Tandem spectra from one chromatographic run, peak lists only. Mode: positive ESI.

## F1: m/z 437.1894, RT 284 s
               mz RelativeIntensity
===================================
          437.189               999
          229.137               130
          211.125                83
           70.031                79
          435.263                68
          303.108                65
          130.976                53
          408.088                49
          390.082                44
          140.043                43

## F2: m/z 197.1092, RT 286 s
               mz RelativeIntensity
===================================
          154.050               999
          105.004               906
           98.030               463
          119.022               415
          124.085               408
           91.023               380
          197.109               368
           70.030               321
          169.111               210
           72.046               183

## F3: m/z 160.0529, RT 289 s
               mz RelativeIntensity
===================================
          130.039               999
           92.989               277
          160.052               263
          132.055               239
          143.048               182
          115.025               161
          117.028               138
          118.037                76
          112.000                73
           83.982                68

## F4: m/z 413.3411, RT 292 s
               mz RelativeIntensity
===================================
          413.341               999
          158.069               625
          175.098               454
          119.058               344
          116.040               257
          396.312               245
          354.288               223
          115.058               185
          397.315               147
          176.100                97

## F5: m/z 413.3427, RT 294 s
               mz RelativeIntensity
===================================
          413.342               999
          158.070               708
          175.098               497
          354.292               365
          396.315               315
          116.043               252
          133.040               175
          119.058               166
           70.030               119
          115.060                91

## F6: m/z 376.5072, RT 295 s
               mz RelativeIntensity
===================================
          255.217               999
          148.987               208
          130.975               206
          256.221               151
          167.000               129
          223.033                87
          374.315                59
          211.123                41
          132.080                40
          269.233                39

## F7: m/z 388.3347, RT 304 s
               mz RelativeIntensity
===================================
          269.234               999
          255.216               318
          270.237               195
          388.333               110
          256.221                55
          299.149                48
          130.975                44
          176.985                27
          326.258                20

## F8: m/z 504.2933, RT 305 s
               mz RelativeIntensity
===================================
          283.250               999
          284.253               277
          504.295               156
          380.304                83
          102.060                82
          429.309                52
          205.019                49
          244.154                47
          140.044                46

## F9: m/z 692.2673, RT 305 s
               mz RelativeIntensity
===================================
          283.250               999
          476.232               396
          600.214               230
          494.244               220
          284.253               109
          618.225                97
          692.271                88
          331.205                87
          477.237                73
          523.460                73

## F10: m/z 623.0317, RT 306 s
               mz RelativeIntensity
===================================
          540.004               999
          623.032               883
          477.986               356
          558.015               341
          393.963               237
          475.990               195
          455.982               177
          413.971               116
          331.944               116
          415.967               113

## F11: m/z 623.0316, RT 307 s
               mz RelativeIntensity
===================================
          540.004               999
          623.032               875
          477.986               393
          558.015               352
          393.964               251
          475.991               213
          455.982               184
          413.971               158
          415.966               150
          331.943               118

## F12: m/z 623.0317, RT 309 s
               mz RelativeIntensity
===================================
          540.004               999
          623.031               784
          477.985               401
          558.015               301
          393.963               219
          475.989               208
          455.982               175
          413.970               146
          415.965               120
          331.943               117

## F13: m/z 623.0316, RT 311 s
               mz RelativeIntensity
===================================
          540.004               999
          623.032               973
          477.986               379
          558.015               306
          393.963               237
          475.990               235
          455.984               188
          413.970               144
          415.967               137
          331.943               110

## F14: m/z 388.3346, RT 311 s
               mz RelativeIntensity
===================================
          283.251               999
          132.076               669
          284.254               246
          388.334               196
          114.063                98
          133.079                56
          150.088                53
           88.044                36
          130.977                33
          285.257                26

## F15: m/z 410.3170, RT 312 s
               mz RelativeIntensity
===================================
          410.317               999
          132.076               632
          133.078                80
          295.257                37
          130.974                31
           88.042                23
          119.061                22

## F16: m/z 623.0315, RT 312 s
               mz RelativeIntensity
===================================
          540.004               999
          623.031               957
          477.985               381
          558.015               334
          393.963               229
          475.991               229
          455.984               208
          415.965               150
          413.970               148
          331.943               110

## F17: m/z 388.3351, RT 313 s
               mz RelativeIntensity
===================================
          283.250               999
          132.076               903
          284.254               251
          388.337               155
          136.050               107
          114.064                94
           88.043                66
          165.032                55
          133.083                49
           47.999                46

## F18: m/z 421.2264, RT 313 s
               mz RelativeIntensity
===================================
          421.226               999
          130.976               942
          321.133               785
          148.988               773
          146.959               527
          419.175               511
          221.037               447
          167.000               431
          203.025               156
          112.964               138

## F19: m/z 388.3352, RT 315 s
               mz RelativeIntensity
===================================
          283.250               999
          132.076               820
          284.255               220
          388.333               135
          114.063                80
          148.988                70
          136.051                63
          150.089                59
          165.032                56
          133.081                37

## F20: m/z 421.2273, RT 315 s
               mz RelativeIntensity
===================================
          421.228               999
          130.975               958
          321.131               902
          146.958               771
          148.986               701
          221.037               480
          322.134               407
          167.000               313
          211.125               252
          223.034               247

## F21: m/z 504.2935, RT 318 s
               mz RelativeIntensity
===================================
          283.250               999
          284.254               220
          504.296               178
          380.303                62
          102.061                43
          136.055                26
          501.318                24
          301.130                21
          381.311                21
          309.272                20

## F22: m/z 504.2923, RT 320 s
               mz RelativeIntensity
===================================
          283.250               999
          284.254               205
          504.295               132
          102.061               111
          380.306                53
          136.051                27
          142.054                26
          289.093                22
          166.953                20

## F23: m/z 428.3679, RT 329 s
               mz RelativeIntensity
===================================
          309.267               999
          310.272               255
          428.365               116
          311.276                37
          324.315                33
          109.072                33
          223.029                28
           97.034                24

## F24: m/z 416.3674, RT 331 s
               mz RelativeIntensity
===================================
          297.267               999
          283.251               775
          298.271               240
          284.254               188
          416.367               111

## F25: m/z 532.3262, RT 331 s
               mz RelativeIntensity
===================================
          311.284               999
          312.288               243
          532.322               203
          408.337                60
          529.346                56
          102.061                46
          437.183                28
          313.295                27
          530.307                27
          409.348                25

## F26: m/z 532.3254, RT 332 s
               mz RelativeIntensity
===================================
          311.283               999
          312.286               289
          532.333               119
          102.062                83
          408.339                74
          529.350                71
          142.058                56
          313.292                55
          222.023                52
          530.362                46

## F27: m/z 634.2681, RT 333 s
               mz RelativeIntensity
===================================
          311.284               999
          510.281               280
          634.264               223
          312.285               214
          204.013               126
          368.346                98
          511.284                82
          467.191                61
          449.188                56
          369.347                53

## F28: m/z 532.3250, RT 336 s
               mz RelativeIntensity
===================================
          311.283               999
          532.326               221
          312.286               164
          102.062               124
          529.347                62
          408.343                40
          263.130                34
          183.055                32

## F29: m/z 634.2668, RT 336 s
               mz RelativeIntensity
===================================
          311.284               999
          510.279               288
          312.287               272
          204.012               171
          634.268               171
          368.344               105
          511.283               101
          142.915                39
          313.287                31
          222.019                20

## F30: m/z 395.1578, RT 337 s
               mz RelativeIntensity
===================================
          395.157               999

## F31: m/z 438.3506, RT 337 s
               mz RelativeIntensity
===================================
          438.349               999
          132.076               568
          395.157               542
          396.162               126
          436.320                73
          435.311                55
          397.155                43
          229.140                36
          398.241                33
          323.283                32

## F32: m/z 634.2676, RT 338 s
               mz RelativeIntensity
===================================
          311.284               999
          510.283               350
          312.287               307
          368.343               179
          204.013               155
          634.273               140
          511.294               113
          211.126                98
          126.031                59
          127.060                55

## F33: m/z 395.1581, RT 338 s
               mz RelativeIntensity
===================================
          395.157               999
           86.068                56

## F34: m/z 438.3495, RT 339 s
               mz RelativeIntensity
===================================
          438.350               999
          132.076               502
          395.158               390
          396.159                68
          133.081                58
          309.266                44
          326.195                40
          114.063                39
          183.133                38
          435.324                36

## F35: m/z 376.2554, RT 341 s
               mz RelativeIntensity
===================================
          145.076               999
          159.094               628
          119.058               533
           86.028               281
          376.255               276
          185.113               149
          117.042               100
          146.081                99
          131.058                93
          171.097                83

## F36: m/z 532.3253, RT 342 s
               mz RelativeIntensity
===================================
          311.283               999
          312.287               227
          532.324               206
          102.061               110
          408.337                58
          313.295                21

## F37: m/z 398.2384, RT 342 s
               mz RelativeIntensity
===================================
          398.237               999
          297.270               103
          283.252                73
          298.270                40
          396.223                37

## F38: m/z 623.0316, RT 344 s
               mz RelativeIntensity
===================================
          540.005               999
          623.031               951
          477.986               371
          558.014               298
          475.989               224
          393.963               209
          455.982               160
          415.967               133
          413.969               116
          331.945               110

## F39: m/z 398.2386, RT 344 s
               mz RelativeIntensity
===================================
          398.240               999
          283.249                94
          297.265                66
          298.276                39
          340.345                38

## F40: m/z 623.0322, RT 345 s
               mz RelativeIntensity
===================================
          540.003               999
          623.031               875
          477.985               354
          558.015               301
          475.991               214
          393.964               200
          455.983               154
          413.972               124
          415.967               120
          331.944                93

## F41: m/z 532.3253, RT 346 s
               mz RelativeIntensity
===================================
          311.284               999
          312.287               270
          532.325               198
          102.063                77
          408.346                58
          313.288                37
          529.350                35
          368.353                31
          146.947                23
          530.359                21

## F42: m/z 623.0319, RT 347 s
               mz RelativeIntensity
===================================
          540.004               999
          623.031               977
          477.986               406
          558.015               360
          475.989               261
          393.964               237
          455.982               201
          413.971               158
          415.967               154
          331.944               139

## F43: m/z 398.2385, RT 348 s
               mz RelativeIntensity
===================================
          311.283               999
          398.238               451
          283.252               141
          312.290                99
          297.270                82
          396.350                54
          263.125                46

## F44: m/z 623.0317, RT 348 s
               mz RelativeIntensity
===================================
          540.004               999
          623.032               879
          477.985               398
          558.014               328
          393.963               270
          475.990               239
          455.982               195
          415.965               167
          413.971               148
          331.944               122

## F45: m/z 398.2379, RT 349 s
               mz RelativeIntensity
===================================
          311.283               999
          398.237               216
          312.289                90
          283.251                57
          305.234                24

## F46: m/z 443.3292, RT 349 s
               mz RelativeIntensity
===================================
          443.329               999
          325.299               141
          311.281                85
          386.253                74
           84.048                61
           95.056                60

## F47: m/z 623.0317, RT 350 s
               mz RelativeIntensity
===================================
          540.003               999
          623.031               899
          477.984               378
          558.016               311
          393.963               242
          475.989               229
          455.983               183
          413.971               163
          415.965               157
          331.945               118

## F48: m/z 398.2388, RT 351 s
               mz RelativeIntensity
===================================
          311.282               999
          398.236               302
          312.286               139
          283.250                41

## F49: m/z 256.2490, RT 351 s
               mz RelativeIntensity
===================================
          256.248               999
           88.044               117
          102.062               107
           83.052                31
          116.079                30
           74.026                22
          144.114                19
          130.098                17
          155.035                17
          229.043                17

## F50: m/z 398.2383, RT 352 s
               mz RelativeIntensity
===================================
          311.284               999
          398.238               209
          312.287               154
          120.054                49
          283.249                32
          166.064                28
           83.052                26
          131.056                25

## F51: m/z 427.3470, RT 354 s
               mz RelativeIntensity
===================================
          311.284               999
          312.287               170
           86.064               113
          188.996                35
          315.110                32
          167.084                27
          324.314                23

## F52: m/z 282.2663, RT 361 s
               mz RelativeIntensity
===================================
           83.053               999
           97.071               986
          107.057               859
          121.074               826
           95.055               766
          135.090               699
           93.039               684
          100.046               648
           69.035               619
           97.034               580

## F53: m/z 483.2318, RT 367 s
               mz RelativeIntensity
===================================
          142.914               999
          483.232               743
          283.247                52
          171.044                40
          414.286                39

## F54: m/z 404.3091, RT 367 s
               mz RelativeIntensity
===================================
          120.053               999
          283.248               272
          166.063               259
          148.996                68
           91.025                55

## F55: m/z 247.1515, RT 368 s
               mz RelativeIntensity
===================================
          124.061               999
          148.063               295
          120.054               210
          154.051               207
          125.065                61
          107.032                59
          153.044                47
          172.096                37

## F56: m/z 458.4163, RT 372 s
               mz RelativeIntensity
===================================
          339.316               999
          340.320               305
          458.419               113
          341.321                25

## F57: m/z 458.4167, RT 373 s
               mz RelativeIntensity
===================================
          339.317               999
          340.321               338
          458.412               116
          341.322                49
          325.301                30
          283.092                27
          299.052                21

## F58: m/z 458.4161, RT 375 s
               mz RelativeIntensity
===================================
          339.316               999
          340.318               307
          458.413               145
          326.300                39
          455.267                30
          456.424                28

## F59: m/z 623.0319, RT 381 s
               mz RelativeIntensity
===================================
          540.003               999
          623.032               979
          477.985               381
          558.015               354
          475.989               246
          393.963               230
          455.983               185
          413.971               135
          415.966               131
          541.008               121

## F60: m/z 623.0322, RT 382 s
               mz RelativeIntensity
===================================
          540.003               999
          623.031               897
          477.984               360
          558.015               310
          393.964               231
          475.990               219
          455.983               178
          413.970               144
          415.965               133
          331.944               117

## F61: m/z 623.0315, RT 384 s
               mz RelativeIntensity
===================================
          540.004               999
          623.032               950
          477.986               377
          558.015               312
          393.964               244
          475.990               223
          455.983               211
          413.971               165
          415.966               127
          331.944               107

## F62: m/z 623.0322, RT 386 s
               mz RelativeIntensity
===================================
          540.004               999
          623.031               953
          477.986               397
          558.015               320
          475.989               233
          455.983               200
          393.964               193
          413.970               159
          415.967               115
          331.943               105

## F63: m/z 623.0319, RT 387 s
               mz RelativeIntensity
===================================
          540.003               999
          623.031               984
          477.985               401
          558.016               372
          475.990               249
          393.963               221
          455.982               193
          413.969               143
          415.965               134
          331.944               109

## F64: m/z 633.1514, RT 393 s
               mz RelativeIntensity
===================================
          633.151               999
          357.059                58
          223.048                23
          301.050                18
          149.021                16
          356.060                14
           95.057                14
          285.999                14
          355.063                14
          373.091                14

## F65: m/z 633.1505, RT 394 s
               mz RelativeIntensity
===================================
          633.149               999
          357.058                36
          299.051                27
          284.997                25
          225.028                24
          301.045                23
          355.059                21
          360.021                20
          223.045                17
          300.053                17

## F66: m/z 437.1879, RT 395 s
               mz RelativeIntensity
===================================
          437.186               999
          229.138               157
          184.868                90
          303.108                90
          183.130                80
          435.206                66
          326.194                64
          109.069                56
          339.316                54

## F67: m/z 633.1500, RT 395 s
               mz RelativeIntensity
===================================
          633.150               999
          357.060                55
          286.993                23
          355.055                22
          358.060                21
          225.024                21
          356.063                20
          301.044                20
          359.020                13
          300.050                13

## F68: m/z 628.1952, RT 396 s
               mz RelativeIntensity
===================================
          355.060               999
          299.050               510
          223.046               406
          356.061               372
          284.997               309
          225.027               244
          359.020               222
          357.059               221
          371.093               184
          300.051               181

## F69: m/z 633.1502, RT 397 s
               mz RelativeIntensity
===================================
          633.150               999
          357.057                75
          355.060                51
          285.000                41
          283.249                23
          227.025                21
          361.020                21
          356.056                19
          301.043                18
          305.009                16

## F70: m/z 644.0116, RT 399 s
               mz RelativeIntensity
===================================
          642.423               999
          644.006                93
          283.249                67

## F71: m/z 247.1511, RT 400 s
               mz RelativeIntensity
===================================
          124.060               999
          148.063               209
          107.031               109
          120.052               101
          165.090                55
          103.024                45
           83.027                36
          149.059                25
          154.052                25
          137.048                24

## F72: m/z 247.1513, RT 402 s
               mz RelativeIntensity
===================================
          124.060               999
          148.064               148
          154.050               139
          120.053               117
          107.031                94
          165.092                72
          125.062                44
          149.065                36
           83.027                25
           98.028                24

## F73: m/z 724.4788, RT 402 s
               mz RelativeIntensity
===================================
          481.422               999
          482.423               362
          721.362               117
          551.500               106
          722.344                73
          721.473                63
           95.055                57
          311.279                55
          299.248                54
          190.884                50

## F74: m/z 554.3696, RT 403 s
               mz RelativeIntensity
===================================
          554.370               999
          551.631               201
          229.140               164
          551.501                96
          183.127                80
          552.505                67
          550.624                63
          283.250                55
          137.032                52
          326.198                52

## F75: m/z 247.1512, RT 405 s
               mz RelativeIntensity
===================================
          124.060               999
          148.062               270
          120.053               114
          154.051                84
          107.031                79
          165.091                62
          189.094                51
           83.028                48
          125.061                33
          149.064                31

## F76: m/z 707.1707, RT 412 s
               mz RelativeIntensity
===================================
          707.170               999
          537.484                48
          301.049                39
          357.064                34
          299.048                21
          361.022                21
          223.049                19
          356.063                18
          225.027                17
          355.055                17

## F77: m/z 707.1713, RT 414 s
               mz RelativeIntensity
===================================
          707.170               999
          357.059                54
          299.053                30
          356.062                28
          537.489                24
          359.021                24
          223.046                23
          358.062                22
          360.020                22
          361.016                21

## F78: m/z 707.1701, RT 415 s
               mz RelativeIntensity
===================================
          707.170               999
          357.058                56
          355.062                39
          300.051                25
          361.019                24
          356.062                24
          299.051                24
          224.047                19
          223.048                18
          301.051                17

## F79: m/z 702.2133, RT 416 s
               mz RelativeIntensity
===================================
          355.062               999
          299.048               514
          223.047               405
          359.019               393
          356.061               331
          284.998               296
          225.025               205
          429.080               197
          357.058               157
          341.009               148

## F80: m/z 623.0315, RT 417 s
               mz RelativeIntensity
===================================
          540.004               999
          623.032               977
          477.986               349
          558.015               331
          393.963               234
          455.983               214
          475.990               207
          413.971               156
          415.966               147
          331.944               130

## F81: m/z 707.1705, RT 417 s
               mz RelativeIntensity
===================================
          707.170               999
          357.058                44
          355.061                31
          359.018                25
          299.048                24
          223.046                24
          356.062                20
          301.048                20
          361.015                18
          358.063                17

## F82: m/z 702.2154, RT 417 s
               mz RelativeIntensity
===================================
          355.061               999
          299.048               544
          223.046               369
          359.018               366
          356.063               265
          284.997               235
          360.024               211
          225.026               177
          281.037               168
          371.089               151

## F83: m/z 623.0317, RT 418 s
               mz RelativeIntensity
===================================
          540.004               999
          623.031               950
          477.985               388
          558.015               331
          475.991               237
          393.964               231
          455.982               213
          331.943               137
          413.970               133
          415.966               122

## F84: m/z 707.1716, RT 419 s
               mz RelativeIntensity
===================================
          707.171               999
          537.488               136
          355.064                79
          538.488                52
          300.050                43
          361.016                42
          360.019                41
          705.402                38
          357.056                36

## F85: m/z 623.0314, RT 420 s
               mz RelativeIntensity
===================================
          540.004               999
          623.032               923
          477.985               371
          558.016               319
          475.989               227
          393.963               215
          455.984               206
          413.971               132
          415.966               128
          331.943               123

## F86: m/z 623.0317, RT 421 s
               mz RelativeIntensity
===================================
          540.005               999
          623.031               892
          477.985               384
          558.015               293
          393.964               230
          455.983               215
          475.991               212
          413.972               132
          331.943               131
          415.966               123

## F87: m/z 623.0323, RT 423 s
               mz RelativeIntensity
===================================
          540.004               999
          623.032               954
          477.986               386
          558.016               334
          475.990               244
          393.965               228
          455.982               187
          413.971               149
          415.967               139
          331.943               110

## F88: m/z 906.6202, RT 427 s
               mz RelativeIntensity
===================================
          204.068               999
          138.030               387
          186.055               386
          168.044               278
          126.028               269
          366.130               243
          205.071               118
          144.042                87
          367.136                70
          187.059                46

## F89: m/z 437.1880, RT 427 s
               mz RelativeIntensity
===================================
          437.188               999
          229.136               126
          435.294                70
          326.196                58
          173.003                52

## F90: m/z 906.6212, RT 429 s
               mz RelativeIntensity
===================================
          204.068               999
          138.030               461
          186.056               452
          126.028               393
          168.043               360
          366.130               284
          205.072                90
          144.043                53
          367.137                52
          139.030                42

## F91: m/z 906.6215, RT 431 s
               mz RelativeIntensity
===================================
          204.068               999
          186.056               449
          168.043               430
          138.030               386
          126.028               303
          366.130               246
          205.071                92
          144.042                73
          169.046                42
          367.132                38

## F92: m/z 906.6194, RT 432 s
               mz RelativeIntensity
===================================
          204.068               999
          186.056               453
          138.030               328
          168.043               289
          126.028               266
          366.130               202
          144.041               125
          738.508                56
          205.069                56
          187.059                46

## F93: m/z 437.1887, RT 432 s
               mz RelativeIntensity
===================================
          437.188               999
          184.868                79
          435.208                73
          435.263                54

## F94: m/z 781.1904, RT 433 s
               mz RelativeIntensity
===================================
          781.190               999
          356.059                98
          184.054                93
          355.062                78
          357.062                74
          359.017                52
          358.060                46
          373.091                40
          301.047                39
          372.090                35

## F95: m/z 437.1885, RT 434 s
               mz RelativeIntensity
===================================
          437.188               999
          184.868               110
          229.139                93
          435.191                78
          267.108                76
          435.220                76
          237.091                72
          172.998                69
          435.271                66
          326.191                54

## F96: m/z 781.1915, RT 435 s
               mz RelativeIntensity
===================================
          781.190               999
          355.059                96
          356.062                68
          357.057                66
          299.051                60
          184.052                56
          223.047                46
          301.049                43
          284.996                40
          300.052                40

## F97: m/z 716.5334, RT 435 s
               mz RelativeIntensity
===================================
          204.068               999
          138.030               756
          283.250               639
          255.217               621
          186.057               513
          168.043               441
          126.028               372
          714.497               371
          194.984               309
          312.279               255

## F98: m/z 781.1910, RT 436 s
               mz RelativeIntensity
===================================
          781.190               999
          357.058               108
          355.062                96
          299.048                78
          356.061                75
          223.046                52
          184.053                50
          373.092                46
          371.090                40
          300.048                38

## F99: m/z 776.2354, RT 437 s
               mz RelativeIntensity
===================================
          266.026               999
          355.061               785
          299.049               350
          359.019               306
          356.060               304
          371.092               226
          284.997               177
          223.046               171
          357.060               151
          360.020               151

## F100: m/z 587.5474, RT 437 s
               mz RelativeIntensity
===================================
          587.548               999
          558.013                93
          437.202                27
          585.467                22
          585.321                21

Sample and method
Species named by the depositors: Skin microbe isolates
Mass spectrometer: impact HD
This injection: extract: SPE HLB, 100% MeOH elution; setting: human skin isolate; medium: TSB; material: culture extract of skin isolate
Dataset: Human Skin Microbiome Isolates
Tags: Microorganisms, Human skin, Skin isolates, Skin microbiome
